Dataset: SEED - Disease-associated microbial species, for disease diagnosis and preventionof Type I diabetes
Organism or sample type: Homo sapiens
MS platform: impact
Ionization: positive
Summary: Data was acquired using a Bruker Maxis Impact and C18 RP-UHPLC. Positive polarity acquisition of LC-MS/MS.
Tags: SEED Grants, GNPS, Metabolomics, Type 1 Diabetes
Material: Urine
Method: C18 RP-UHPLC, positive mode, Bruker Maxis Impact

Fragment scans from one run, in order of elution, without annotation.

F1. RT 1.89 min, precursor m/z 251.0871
105.0341 / 8
151.0398 / 4
174.9838 / 3
197.0161 / 5
198.9315 / 8
200.9328 / 3
206.0687 / 3
215.0222 / 12
216.9408 / 16
234.9528 / 100
235.9553 / 3
248.9430 / 4

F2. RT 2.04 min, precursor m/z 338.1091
105.0347 / 18
193.1394 / 16
197.0135 / 11
198.9885 / 15
203.0589 / 14
215.0239 / 15
217.0329 / 12
258.9612 / 28
276.9077 / 31
276.9747 / 13
290.9010 / 14
294.9178 / 70
312.9312 / 45
314.9289 / 13
338.1087 / 100

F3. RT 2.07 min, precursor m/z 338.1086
120.0854 / 16
143.1156 / 12
179.0010 / 15
185.0824 / 17
191.0609 / 13
197.0129 / 13
203.0626 / 17
215.0261 / 35
258.9648 / 33
259.0489 / 25
276.9103 / 18
276.9753 / 16
290.9045 / 14
294.9183 / 68
296.9145 / 13
312.9308 / 30
338.1093 / 100

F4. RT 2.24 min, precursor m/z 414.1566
105.0333 / 5
147.0808 / 4
149.0956 / 5
173.0965 / 6
181.0494 / 5
185.0818 / 5
191.1073 / 5
209.0828 / 8
219.0611 / 8
235.1353 / 16
275.1263 / 100
276.1317 / 18
310.9205 / 5
316.8515 / 4
332.8708 / 4
345.0180 / 5
352.8692 / 7
355.0854 / 10
368.8840 / 11
370.8843 / 16
371.8760 / 4
372.8833 / 5
378.8719 / 5
386.9026 / 4
414.1566 / 58

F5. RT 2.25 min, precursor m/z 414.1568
149.0583 / 7
149.0940 / 10
167.0710 / 4
181.0496 / 4
209.0739 / 4
215.0222 / 7
217.0808 / 6
219.0626 / 9
233.0730 / 4
235.1337 / 16
243.0573 / 4
257.1137 / 6
261.0661 / 8
275.1270 / 100
276.1289 / 10
280.1941 / 5
292.9034 / 4
310.9177 / 5
355.0895 / 5
368.8877 / 10
370.8796 / 13
371.8810 / 5
378.8653 / 5
388.8939 / 6
395.0147 / 4
414.1562 / 51

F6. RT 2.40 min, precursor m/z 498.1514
97.0297 / 4
115.0403 / 4
133.0500 / 4
153.0556 / 19
154.0623 / 9
167.0703 / 4
169.0491 / 2
170.0583 / 5
185.0816 / 100
186.0851 / 8
191.0325 / 3
194.0592 / 5
197.0812 / 9
206.0519 / 2
209.0818 / 7
219.0194 / 3
227.0927 / 6
237.0326 / 3
251.0936 / 6
251.1277 / 3
259.0666 / 9
263.0934 / 4
268.0751 / 5
275.0773 / 2
281.1012 / 4
281.1341 / 2
283.1488 / 3
315.0955 / 3
317.0851 / 7
325.0609 / 3
337.1088 / 6
351.1000 / 2
369.1206 / 4
403.0939 / 6
427.0974 / 2
471.1112 / 4

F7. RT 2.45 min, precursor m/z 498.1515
85.0296 / 3
87.0448 / 2
97.0282 / 3
115.0388 / 6
125.0603 / 3
133.0494 / 4
153.0553 / 19
154.0630 / 8
158.9981 / 2
167.0720 / 3
170.0582 / 5
177.0071 / 4
185.0815 / 100
186.0850 / 8
194.0585 / 4
197.0835 / 6
201.0080 / 2
209.0819 / 7
211.0570 / 3
219.0177 / 5
223.0578 / 3
227.0913 / 7
232.0632 / 3
237.0289 / 3
251.1257 / 3
259.0654 / 7
263.0916 / 2
268.0722 / 9
277.0757 / 2
281.1043 / 4
313.0633 / 3
317.0857 / 7
351.1041 / 3
403.0915 / 8
445.1032 / 3
498.1516 / 3

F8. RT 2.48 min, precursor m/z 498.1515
87.0442 / 4
97.0297 / 3
115.0386 / 4
133.0501 / 4
153.0556 / 15
154.0623 / 7
167.0717 / 3
170.0580 / 5
177.0092 / 2
185.0819 / 100
186.0849 / 10
194.0577 / 4
195.0641 / 2
197.0822 / 7
201.0072 / 2
209.0826 / 8
211.0574 / 2
219.0188 / 5
223.0562 / 2
227.0915 / 7
232.0614 / 2
237.0281 / 5
251.0935 / 3
251.1257 / 2
259.0657 / 5
263.0911 / 4
268.0710 / 8
281.1028 / 3
301.0650 / 3
313.0607 / 4
317.0857 / 8
351.0607 / 2
351.1039 / 2
403.0927 / 7
427.0916 / 2
445.1042 / 3

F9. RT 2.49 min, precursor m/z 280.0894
92.0495 / 34
93.0543 / 4
95.0599 / 3
98.9750 / 7
107.0530 / 3
108.0442 / 58
109.0474 / 4
110.0598 / 5
110.9755 / 4
122.0716 / 8
123.0794 / 3
124.0871 / 100
124.9931 / 3
125.0675 / 4
125.0900 / 9
128.9867 / 5
143.0024 / 4
146.9964 / 3
153.0552 / 13
154.0619 / 7
156.0120 / 46
157.0151 / 5
158.9987 / 4
161.0140 / 3
169.0491 / 7
170.0575 / 6
177.0091 / 3
183.0658 / 3
185.0814 / 13
186.0342 / 15
204.0445 / 59
205.0469 / 7
206.0411 / 4
213.1147 / 20
214.1173 / 4
259.0502 / 4

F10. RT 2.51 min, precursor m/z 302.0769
97.0294 / 8
98.9760 / 34
110.9759 / 15
116.9852 / 13
124.9905 / 14
125.0600 / 17
128.9858 / 17
143.0019 / 16
146.9976 / 21
153.0130 / 10
153.0553 / 56
154.0632 / 32
158.9972 / 19
161.0136 / 16
165.0081 / 8
167.0708 / 23
169.0498 / 29
170.0574 / 25
173.0133 / 8
177.0067 / 12
183.0661 / 16
184.0748 / 17
185.0829 / 100
189.0070 / 11
201.0106 / 12
203.0218 / 9
211.0569 / 12
219.0190 / 12
232.0599 / 10
237.0296 / 12
241.0390 / 10
259.0514 / 18
261.0288 / 10
277.0627 / 9
286.0371 / 8
298.0377 / 14

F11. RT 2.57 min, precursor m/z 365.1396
84.0823 / 3
105.0340 / 3
107.0499 / 2
169.0532 / 2
181.0524 / 2
189.0433 / 6
204.0440 / 2
207.0536 / 3
208.0405 / 3
215.0252 / 3
216.0889 / 2
217.0446 / 2
223.0307 / 3
226.0480 / 2
231.0789 / 3
231.9998 / 2
233.0694 / 2
235.0433 / 2
241.0399 / 5
243.0574 / 2
250.0117 / 3
251.0879 / 2
259.0529 / 3
261.0654 / 2
267.0610 / 2
271.0822 / 3
279.0919 / 2
303.1390 / 2
305.1583 / 28
306.1609 / 4
317.0384 / 4
335.0499 / 7
347.1681 / 17
348.1713 / 3
353.0611 / 7
363.1639 / 100

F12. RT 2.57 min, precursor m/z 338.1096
84.0798 / 35
120.0796 / 32
121.0644 / 19
130.0863 / 37
136.0781 / 23
137.1077 / 27
148.0871 / 16
153.0543 / 15
167.0737 / 17
181.0571 / 17
183.0781 / 39
192.0688 / 15
197.0120 / 19
199.0672 / 20
215.0236 / 23
217.0764 / 26
258.9681 / 27
261.0659 / 18
279.1223 / 15
291.1341 / 19
292.2391 / 16
294.9198 / 25
312.9325 / 31
319.1676 / 21
320.1609 / 14
321.1369 / 14
336.1865 / 29
336.2277 / 80
338.1116 / 100

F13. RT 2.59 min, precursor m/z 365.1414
81.0680 / 1
145.0117 / 1
149.0977 / 1
163.0777 / 1
180.0434 / 2
181.0399 / 2
189.0473 / 1
198.0550 / 2
199.0654 / 2
207.0297 / 1
216.0891 / 2
217.0738 / 2
223.0269 / 1
231.9983 / 1
233.0653 / 1
235.0507 / 2
235.0846 / 1
241.0387 / 4
243.0981 / 1
251.0846 / 1
261.0698 / 1
277.0912 / 2
279.0925 / 2
303.0765 / 1
305.1593 / 36
306.1615 / 3
307.0418 / 2
309.0952 / 1
317.0337 / 2
335.0445 / 3
336.0489 / 1
347.1389 / 2
347.1737 / 4
353.0625 / 4
363.0805 / 1
363.1635 / 100

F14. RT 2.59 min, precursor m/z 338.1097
84.0808 / 41
103.0391 / 20
107.0512 / 22
120.0804 / 23
130.0854 / 29
136.0745 / 26
137.1078 / 100
144.1020 / 29
179.0728 / 27
181.0499 / 34
183.0784 / 25
199.0658 / 27
209.0777 / 19
215.0266 / 35
217.0803 / 35
221.1706 / 23
229.0739 / 21
231.0569 / 21
235.0547 / 20
241.0356 / 22
243.0529 / 40
258.9654 / 29
261.0687 / 39
261.1050 / 19
276.9710 / 24
312.9321 / 26
322.2007 / 26
336.2310 / 93
338.1115 / 99

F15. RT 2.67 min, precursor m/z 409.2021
149.0598 / 1
164.1075 / 2
212.1253 / 1
217.0774 / 2
233.0704 / 2
245.0668 / 1
261.0727 / 2
293.0215 / 1
295.1222 / 2
307.1271 / 2
313.1345 / 2
323.1179 / 1
323.2026 / 2
325.1333 / 9
331.1476 / 2
343.1452 / 12
345.1881 / 2
347.1652 / 3
361.1521 / 3
389.1920 / 1
391.1962 / 95
392.2010 / 18
393.2013 / 2
407.1904 / 25
409.2022 / 100

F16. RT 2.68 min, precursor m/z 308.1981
84.0811 / 6
95.0853 / 5
105.0336 / 6
109.0763 / 9
119.0502 / 4
120.0483 / 3
121.0738 / 3
123.0816 / 5
124.0858 / 3
147.0437 / 9
147.0843 / 5
147.1196 / 3
175.0401 / 28
175.1241 / 23
177.1395 / 10
192.1514 / 4
193.1350 / 52
194.1400 / 6
194.1663 / 9
197.0121 / 4
207.0676 / 21
207.1405 / 3
208.0680 / 4
215.0567 / 3
217.0738 / 6
238.1558 / 44
239.1563 / 3
241.1122 / 5
243.0569 / 5
251.0923 / 100
252.0981 / 9
261.0650 / 5
264.2040 / 5
290.1902 / 3
306.1743 / 3
308.1978 / 39

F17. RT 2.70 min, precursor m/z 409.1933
95.0853 / 2
124.0443 / 1
147.1181 / 1
148.1211 / 1
158.9962 / 1
177.0124 / 1
203.0586 / 1
212.1305 / 2
215.0560 / 1
219.0191 / 1
230.1427 / 1
233.0729 / 1
257.1911 / 1
259.0829 / 1
261.0651 / 1
292.9029 / 1
295.1252 / 1
305.1035 / 1
313.1328 / 2
323.1167 / 1
323.2003 / 1
325.1308 / 2
341.1284 / 1
343.1434 / 4
347.1685 / 3
353.2083 / 1
361.1524 / 1
370.8861 / 2
389.1798 / 2
389.2295 / 1
391.1007 / 1
391.1951 / 65
392.1983 / 15
393.2025 / 2
407.1913 / 28
409.1963 / 100

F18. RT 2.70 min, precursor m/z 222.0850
95.0590 / 7
95.0846 / 5
96.0692 / 36
98.9768 / 14
105.0416 / 6
105.0684 / 6
106.0659 / 13
109.0760 / 7
110.0808 / 5
116.9849 / 10
120.0817 / 9
121.0885 / 11
122.0593 / 6
132.0816 / 5
134.0971 / 11
135.0884 / 6
136.0739 / 5
147.0667 / 7
148.0695 / 5
148.1140 / 5
149.0760 / 5
151.0801 / 8
156.9746 / 5
159.0667 / 6
165.0780 / 18
174.9838 / 16
176.1137 / 5
176.1421 / 7
176.9829 / 11
177.0253 / 11
179.1544 / 43
184.9693 / 6
204.1384 / 16
207.1503 / 100
213.0419 / 6

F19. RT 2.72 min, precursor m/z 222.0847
84.9577 / 3
95.0601 / 7
96.0695 / 21
98.9746 / 10
105.0451 / 3
106.0630 / 5
107.0723 / 4
109.0772 / 11
110.0820 / 4
116.9845 / 5
122.0634 / 3
122.0847 / 4
123.0922 / 5
134.9445 / 3
134.9966 / 4
135.0920 / 3
147.0476 / 4
147.1137 / 3
151.0740 / 3
152.9547 / 3
156.9758 / 5
165.0753 / 3
165.1397 / 3
170.9669 / 3
174.9856 / 5
176.1403 / 3
176.9810 / 7
177.0219 / 3
177.0578 / 3
179.1558 / 26
195.0365 / 3
204.1401 / 10
207.1504 / 100
213.0437 / 4
215.0271 / 4

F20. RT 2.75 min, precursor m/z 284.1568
84.0797 / 4
95.0857 / 4
105.0339 / 4
105.0677 / 5
107.0481 / 4
111.0551 / 5
131.0020 / 4
135.0812 / 7
144.0668 / 12
149.0598 / 5
156.1398 / 5
163.0717 / 5
165.0930 / 5
167.0724 / 7
172.0614 / 10
177.1043 / 7
177.1381 / 3
189.0464 / 5
195.1143 / 9
205.0980 / 4
215.0647 / 5
223.0898 / 3
233.0715 / 8
234.9513 / 4
244.9376 / 4
247.1441 / 6
248.1353 / 4
249.1644 / 3
251.1018 / 7
264.9971 / 6
265.1429 / 100
266.1464 / 16
267.1673 / 3
269.1124 / 11
282.1427 / 6
284.1567 / 34

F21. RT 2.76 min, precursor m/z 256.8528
81.0697 / 12
84.0809 / 12
84.9599 / 7
102.0910 / 27
105.0352 / 9
121.0722 / 6
133.1009 / 6
145.0499 / 25
152.0299 / 17
153.0201 / 5
159.0382 / 8
160.0752 / 10
163.0797 / 6
172.0451 / 8
173.0396 / 6
174.9875 / 7
181.0653 / 6
194.9451 / 6
197.0114 / 6
197.0572 / 6
197.1142 / 5
201.0475 / 6
202.1103 / 11
207.0536 / 6
215.0251 / 18
215.0616 / 6
216.9425 / 13
219.0469 / 6
230.9288 / 6
233.0677 / 12
234.9527 / 100
235.9484 / 13
236.9509 / 11
237.1619 / 6
252.9612 / 24
255.1191 / 8

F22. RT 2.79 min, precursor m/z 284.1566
105.0462 / 5
105.0713 / 11
107.0484 / 11
123.0474 / 4
125.0616 / 5
135.0810 / 6
152.1111 / 6
153.0248 / 4
153.0534 / 4
163.0771 / 4
167.0706 / 31
168.0765 / 5
171.0806 / 6
172.0629 / 6
174.9852 / 4
177.1045 / 14
193.0852 / 4
195.1135 / 13
197.0498 / 5
205.0945 / 10
215.0244 / 5
215.0627 / 9
219.0560 / 4
233.0710 / 13
234.9541 / 6
241.0399 / 8
244.0867 / 6
244.9423 / 5
247.1334 / 7
251.1052 / 8
265.1431 / 100
266.1435 / 20
269.1143 / 6
282.1437 / 8
282.1739 / 5
284.1569 / 40

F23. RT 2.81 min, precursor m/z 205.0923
84.9600 / 21
98.9861 / 13
100.9913 / 28
105.0339 / 14
113.0368 / 29
116.9965 / 14
119.0017 / 60
126.0460 / 26
135.0510 / 12
137.0138 / 29
138.9642 / 8
139.0518 / 47
143.0019 / 13
145.0183 / 56
148.0580 / 25
149.0955 / 9
155.0244 / 13
155.0434 / 9
158.9926 / 8
161.0116 / 26
161.0655 / 57
163.0021 / 9
163.0283 / 100
164.0305 / 8
169.0160 / 10
174.9854 / 20
179.0046 / 11
181.0142 / 9
181.0398 / 72
183.0782 / 23
184.9700 / 12
187.0277 / 14
189.0455 / 32
195.0349 / 10
197.0160 / 17
205.0937 / 12

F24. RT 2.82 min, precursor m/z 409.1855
223.0267 / 1
237.1606 / 1
241.0370 / 4
251.0817 / 1
349.1849 / 23
350.1876 / 3
391.1967 / 2
407.1910 / 100
409.1879 / 16

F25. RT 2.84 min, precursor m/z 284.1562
105.0372 / 3
105.0706 / 5
107.0526 / 4
109.0753 / 5
119.0825 / 3
120.0829 / 3
121.0628 / 4
123.0407 / 3
136.0749 / 3
137.0609 / 4
145.0507 / 4
149.0592 / 5
151.0426 / 4
152.0756 / 3
177.1395 / 4
191.1142 / 3
195.0358 / 4
197.0185 / 4
205.0177 / 8
215.0216 / 7
215.0911 / 3
220.1321 / 7
223.0293 / 19
223.1486 / 4
233.0699 / 6
234.9512 / 4
241.0404 / 14
244.0859 / 3
247.1344 / 5
264.1670 / 4
265.1436 / 100
265.1917 / 6
266.1458 / 20
269.0074 / 3
282.1722 / 7
284.1582 / 21

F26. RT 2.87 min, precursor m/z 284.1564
99.0448 / 4
105.0335 / 8
107.0497 / 4
121.0647 / 12
122.0618 / 3
123.0852 / 3
126.0565 / 5
128.0721 / 4
136.0747 / 4
149.0595 / 5
149.0991 / 4
177.1383 / 7
179.0045 / 4
187.0097 / 4
189.0945 / 4
193.0812 / 3
205.0194 / 7
205.1360 / 3
215.0637 / 4
220.1332 / 9
223.0307 / 22
225.1120 / 3
233.0730 / 4
234.9551 / 3
241.0404 / 16
241.0815 / 4
247.1452 / 4
247.1824 / 6
264.1483 / 3
265.1427 / 100
265.1931 / 7
266.1458 / 17
266.2057 / 3
282.1434 / 6
282.1724 / 12
284.1565 / 38

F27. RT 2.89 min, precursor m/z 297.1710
103.0568 / 4
107.0494 / 6
120.0815 / 7
121.0647 / 5
122.0999 / 4
137.0620 / 4
149.0609 / 7
151.1241 / 4
167.0712 / 4
179.0034 / 4
179.1196 / 9
181.0495 / 7
193.0458 / 27
194.0528 / 5
195.0632 / 4
197.0133 / 11
205.0177 / 4
209.0404 / 12
211.0414 / 4
213.0452 / 4
215.0226 / 5
219.0980 / 5
222.0804 / 7
223.0298 / 15
233.1663 / 13
237.0362 / 19
241.0400 / 18
250.9406 / 4
252.1051 / 5
258.9650 / 10
261.1617 / 21
279.1726 / 32
295.0759 / 5
295.1213 / 6
295.1521 / 9
297.1696 / 100

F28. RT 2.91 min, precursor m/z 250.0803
85.0294 / 8
95.0486 / 6
98.9747 / 29
107.0491 / 40
110.9764 / 11
116.9862 / 14
119.0856 / 9
134.9963 / 6
143.0016 / 10
151.0085 / 7
158.9973 / 7
161.0156 / 9
169.0208 / 7
177.0089 / 12
183.0003 / 6
187.0068 / 22
187.0281 / 13
189.0080 / 8
195.0180 / 7
198.9302 / 7
205.0198 / 39
207.0223 / 7
209.0416 / 15
213.0430 / 10
215.0241 / 10
215.0620 / 7
219.0184 / 23
221.0509 / 15
223.0282 / 100
223.0636 / 6
224.0334 / 10
234.9543 / 22
237.0290 / 8
239.0612 / 10
241.0395 / 56
242.0423 / 7

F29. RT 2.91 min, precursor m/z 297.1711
102.0921 / 6
105.0313 / 4
107.0506 / 4
128.0701 / 4
135.0447 / 4
149.0260 / 4
149.0701 / 5
187.0609 / 4
191.1560 / 7
193.0450 / 14
197.0154 / 6
202.1092 / 6
209.0397 / 8
213.0467 / 4
215.0254 / 8
217.0810 / 4
223.0299 / 9
225.0930 / 7
231.0540 / 14
233.1646 / 22
234.1684 / 4
237.0357 / 6
237.1566 / 5
241.0372 / 8
249.0652 / 10
251.1746 / 5
258.9641 / 9
261.1621 / 49
262.1616 / 7
279.0518 / 4
279.1714 / 34
280.1763 / 8
295.0730 / 8
295.1125 / 6
295.1544 / 12
297.1711 / 100

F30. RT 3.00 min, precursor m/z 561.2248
213.0457 / 12
231.0559 / 44
232.0587 / 4
249.0665 / 77
250.0694 / 9
251.0684 / 2
267.0773 / 2
337.1067 / 6
387.1353 / 100
388.1391 / 19
389.1424 / 4
405.1454 / 5
406.1475 / 1
